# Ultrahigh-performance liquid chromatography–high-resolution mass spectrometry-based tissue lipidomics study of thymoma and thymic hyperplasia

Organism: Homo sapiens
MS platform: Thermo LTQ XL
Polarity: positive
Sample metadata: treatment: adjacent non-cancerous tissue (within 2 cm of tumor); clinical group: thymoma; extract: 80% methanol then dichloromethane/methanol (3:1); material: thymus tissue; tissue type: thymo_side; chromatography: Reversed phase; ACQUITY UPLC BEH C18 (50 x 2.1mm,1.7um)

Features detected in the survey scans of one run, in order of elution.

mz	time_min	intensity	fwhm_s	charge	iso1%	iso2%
506.418	1.18	3.2e3	6	-	-	-
804.535	1.19	2.4e4	15	-	-	-
422.346	1.19	1.3e4	5	-	-	-
412.283	1.19	1.1e4	5	-	-	-
621.434	1.19	6.9e3	6	2	62	-
825.061	1.19	5.9e3	6	-	-	-
356.184	1.19	5.7e3	17	-	-	-
824.049	1.19	3.1e3	6	-	-	-
516.366	1.21	4.4e4	5	1	28	-
488.335	1.21	1.6e4	5	1	30	-
496.419	1.21	1.4e4	5	-	-	-
680.446	1.21	1.4e4	8	1	24	-
511.517	1.21	1.0e4	4	-	-	-
596.353	1.21	8.6e3	7	-	-	-
502.387	1.21	7.8e3	5	-	-	-
802.545	1.21	6.2e3	10	-	-	-
557.410	1.21	5.7e3	6	-	-	-
367.225	1.21	4.5e3	6	-	-	-
205.074	1.21	4.2e3	7	-	-	-
807.515	1.21	3.8e3	18	2	77	-
802.034	1.21	3.3e3	5	-	-	-
328.320	1.23	1.5e4	7	-	-	-
397.236	1.23	7.4e3	5	-	-	-
648.420	1.23	6.4e3	11	-	-	-
474.355	1.23	5.7e3	6	-	-	-
550.384	1.23	5.2e3	10	-	-	-
273.289	1.23	4.8e3	5	-	-	-
796.026	1.23	4.4e3	5	-	-	-
786.005	1.23	3.2e3	7	-	-	-
561.532	1.23	3.0e3	4	-	-	-
448.183	1.24	1.4e4	6	-	-	-
452.392	1.24	1.3e4	5	-	-	-
371.100	1.24	7.7e3	5	-	-	-
444.361	1.24	5.8e3	8	-	-	-
535.399	1.24	4.7e3	4	-	-	-
429.293	1.24	4.3e3	5	-	-	-
694.463	1.26	5.9e4	6	1	31	7
327.336	1.26	3.8e4	6	1	13	-
732.478	1.26	3.7e4	10	1	35	-
366.230	1.26	9.1e3	6	-	-	-
